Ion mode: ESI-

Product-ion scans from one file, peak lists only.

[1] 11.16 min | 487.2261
mz,intensity
105.8968,31
112.9855,100
135.0452,59
179.0347,90
217.8972,28
283.2639,82
286.8861,35
351.2503,99

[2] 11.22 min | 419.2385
mz,intensity
73.9968,32
112.9854,84
170.8851,44
216.0350,39
221.2403,62
283.2637,100
351.2514,55
365.3459,38

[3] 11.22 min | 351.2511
mz,intensity
76.0768,5
99.8946,5
133.0292,9
163.0394,5
191.0562,11
283.2641,100
284.2666,7
296.3332,5
351.2495,32

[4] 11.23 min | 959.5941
mz,intensity
76.9987,29
100.9786,27
133.8259,35
164.1729,26
216.0449,69
216.0703,100
337.2404,29
502.9603,28

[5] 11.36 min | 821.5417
mz,intensity
89.9600,16
147.1191,15
215.7747,100
275.3006,18
276.1806,17

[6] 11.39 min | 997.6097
mz,intensity
85.1063,17
120.1308,15
136.0785,18
215.8498,100
354.2241,17
497.3619,20
603.3124,17
842.4653,20

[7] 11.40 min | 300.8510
mz,intensity
70.9830,9
87.8843,9
99.9255,15
100.9333,9
115.9206,100
130.9435,31
135.0448,89
165.0187,27
216.1975,33
216.2229,14

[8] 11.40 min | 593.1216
mz,intensity
82.1102,26
89.0427,89
193.7985,30
269.0456,49
304.7983,29
515.4806,29
593.1274,100

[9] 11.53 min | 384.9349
mz,intensity
51.6714,13
56.5116,13
59.6517,16
94.7613,14
112.9852,100
216.3108,73
225.9557,15

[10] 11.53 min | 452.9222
mz,intensity
69.0346,69
112.9852,100
115.9205,36
185.0083,68
262.9649,45
303.8253,24
391.0157,23

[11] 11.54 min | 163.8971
mz,intensity
99.0354,26
102.9375,24
136.9396,66
149.0093,100

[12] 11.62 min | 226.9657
mz,intensity
70.9990,7
86.9936,14
102.9885,19
114.9888,21
130.9833,100
158.9784,96
159.9796,7
183.0511,4

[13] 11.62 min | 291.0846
mz,intensity
85.9038,9
130.9831,11
139.0762,100
142.1212,9
158.9781,10
171.0843,8
189.0065,13
194.0495,8
223.0973,37
235.9045,8
246.0678,8

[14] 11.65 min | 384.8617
mz,intensity
69.0345,37
85.0294,100
136.9098,50
171.1689,42
345.2469,43

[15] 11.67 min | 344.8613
mz,intensity
115.9201,46
130.9436,21
154.1142,16
215.9926,100

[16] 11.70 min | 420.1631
mz,intensity
62.0621,17
72.0480,14
111.1325,15
216.0560,100
352.1789,18

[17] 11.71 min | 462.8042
mz,intensity
92.9198,36
102.9487,24
136.9096,48
141.8595,23
146.9398,28
203.2228,24
216.8777,98
285.0403,37
286.0437,100
442.3997,24

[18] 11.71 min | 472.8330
mz,intensity
87.9249,16
102.9485,85
146.9381,97
190.9278,100
209.0473,6
216.8410,24
282.0471,7
423.9421,6

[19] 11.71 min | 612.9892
mz,intensity
130.1689,20
138.9825,21
144.9893,22
215.9644,100
215.9894,60
376.3148,23

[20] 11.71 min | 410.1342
mz,intensity
58.8965,37
63.8925,39
115.9204,100
306.1946,52
365.1361,49
386.6570,46

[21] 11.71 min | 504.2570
mz,intensity
120.0459,86
130.1121,85
211.1810,84
289.7259,84
291.9192,100

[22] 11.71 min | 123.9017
mz,intensity
50.5360,72
56.7451,77
83.6720,68
103.0150,84
104.1818,100
117.6100,89

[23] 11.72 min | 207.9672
mz,intensity
61.9882,100
87.9254,26
92.9261,19
103.9199,51
125.0610,90
127.9599,19
132.9045,35
150.9165,26
154.1316,20
164.9312,34
176.0089,23
179.0005,18
182.9416,29

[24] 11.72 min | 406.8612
mz,intensity
102.9482,21
107.1018,14
109.9073,13
115.9196,16
130.8880,17
183.0117,29
216.8531,43
280.8650,16
339.1993,100

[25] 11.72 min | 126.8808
mz,intensity
53.2482,96
65.7562,80
70.6830,100
75.8701,74

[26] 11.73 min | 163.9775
mz,intensity
61.9884,100
87.9253,34
103.9201,39
136.9323,44
149.0090,18

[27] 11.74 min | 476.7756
mz,intensity
63.0601,15
82.9775,18
155.0448,20
174.8788,22
216.2435,100
265.3286,18
303.8451,24
364.7998,30

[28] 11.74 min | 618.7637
mz,intensity
52.5114,15
63.1511,15
72.7128,15
87.6638,14
90.6284,14
95.5077,15
115.4118,16
118.8880,15
180.8790,15
215.9875,100
219.4606,15
269.4109,18

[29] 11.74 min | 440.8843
mz,intensity
54.0493,18
115.9023,20
146.9610,51
174.9559,100
240.2903,16
275.9760,17
304.9116,47
311.1712,25

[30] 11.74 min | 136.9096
mz,intensity
60.6941,100
104.1792,88
106.2183,76
127.4754,95
131.3801,79

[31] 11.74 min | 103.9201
mz,intensity
53.4967,36
58.7187,42
72.6432,48
79.7749,45
85.8633,47
103.9197,100

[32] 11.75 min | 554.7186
mz,intensity
51.4859,36
57.6227,33
62.5339,46
69.4719,32
71.1422,32
71.6671,35
77.6971,33
90.3456,34
97.2495,39
218.6334,100
287.1994,34
364.7963,38

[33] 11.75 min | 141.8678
mz,intensity
52.7279,82
54.1145,77
70.4675,85
88.2573,100
93.4509,76
138.0161,95

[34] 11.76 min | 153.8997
mz,intensity
61.4680,21
61.9884,100
103.2045,26
123.9012,22

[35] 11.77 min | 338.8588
mz,intensity
119.0500,3
170.0036,3
183.0119,100
197.0278,3

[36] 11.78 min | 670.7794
mz,intensity
64.7051,17
66.7940,17
68.1185,16
68.2728,15
94.1207,15
186.9298,15
187.7066,14
215.9688,100
275.6609,18
373.5253,18

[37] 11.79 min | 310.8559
mz,intensity
92.9196,10
136.9095,10
146.9605,7
164.9259,5
174.9563,9
180.8995,5
183.0117,100
184.0189,14
216.0089,7
216.1507,9

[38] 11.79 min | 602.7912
mz,intensity
50.9065,16
88.1198,17
146.9607,40
174.9553,91
216.2061,100
320.8868,37
458.4548,20

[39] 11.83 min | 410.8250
mz,intensity
56.1571,51
69.8205,50
99.9254,100
104.1742,47
115.9206,81
125.6375,48
219.3417,67
219.3627,72
256.7003,49
262.8854,59
342.5494,53

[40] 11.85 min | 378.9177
mz,intensity
71.0802,17
121.0750,14
146.9608,17
174.9556,40
183.0114,24
216.8468,57
311.1683,100

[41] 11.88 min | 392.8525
mz,intensity
115.9201,100
150.8399,23
183.0128,30
218.0792,66
224.9149,23
248.9014,45
252.8775,31
275.1447,27
298.9309,28
325.1831,91

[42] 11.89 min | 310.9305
mz,intensity
92.9196,3
136.9092,4
146.9609,3
174.9551,4
183.0117,100
184.0194,10
197.0276,4
216.0089,7

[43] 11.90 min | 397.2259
mz,intensity
73.0406,12
79.9572,19
96.9598,100
115.9207,14
193.9974,12
217.1542,60
304.9810,13
336.3991,15
397.2245,96

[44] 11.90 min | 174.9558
mz,intensity
118.9660,48
132.9816,3
146.9609,100
160.9765,11
174.9559,12

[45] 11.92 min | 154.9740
mz,intensity
66.9945,54
108.1050,6
110.9843,100
154.9737,9

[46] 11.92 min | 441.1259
mz,intensity
70.0683,4
96.9597,12
116.8419,4
146.9605,11
169.1532,4
174.9556,13
183.0115,39
184.0193,6
253.9274,4
304.9124,7
311.1682,100
353.7271,5
425.6758,4
441.1277,28

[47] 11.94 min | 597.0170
mz,intensity
52.9782,18
59.9944,20
60.0513,19
129.1292,18
146.9601,19
215.9923,100
304.9130,33
325.0022,24
438.1530,27

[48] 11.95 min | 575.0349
mz,intensity
110.0478,16
118.9654,17
306.7216,18
325.0023,64
352.9972,35
379.0161,23
475.9733,22
529.0317,100

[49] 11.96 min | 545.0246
mz,intensity
86.9854,47
115.9205,100
116.9283,61
545.0250,95

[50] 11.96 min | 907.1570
mz,intensity
197.7852,19
216.2106,100
220.0203,24
275.8579,22
320.9444,21
358.2809,21
412.8333,28
454.4790,23

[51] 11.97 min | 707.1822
mz,intensity
91.0206,75
233.7978,81
271.0183,100
291.3645,81
428.2314,78

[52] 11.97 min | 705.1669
mz,intensity
52.0132,14
156.1693,16
215.8797,100
356.4388,20

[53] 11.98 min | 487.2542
mz,intensity
103.1230,23
130.0479,23
133.0282,33
135.0449,70
161.0240,32
179.0341,100
245.7735,26

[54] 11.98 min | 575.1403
mz,intensity
69.0344,61
141.0198,26
177.1454,18
185.0088,43
214.9706,19
216.1312,100

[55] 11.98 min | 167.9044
mz,intensity
55.8780,30
91.4323,30
103.9200,100
123.7154,29
152.6494,30

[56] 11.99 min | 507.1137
mz,intensity
161.0232,23
192.0556,17
216.0165,100
335.6894,23

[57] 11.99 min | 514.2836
mz,intensity
62.9307,5
79.9571,11
111.8439,5
215.9147,12
215.9388,13
461.0855,5
473.7392,5
481.0855,5
514.2838,100

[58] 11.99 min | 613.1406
mz,intensity
67.8909,20
149.1464,21
152.2107,20
166.7821,19
194.8648,18
202.3242,21
216.3203,100

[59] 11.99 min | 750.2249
mz,intensity
66.0926,19
127.1083,22
139.0412,19
216.0557,100
239.1004,19
501.4426,24
605.4146,24

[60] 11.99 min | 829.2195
mz,intensity
164.0138,44
216.7973,100
216.8219,59
497.7911,41
760.2856,44
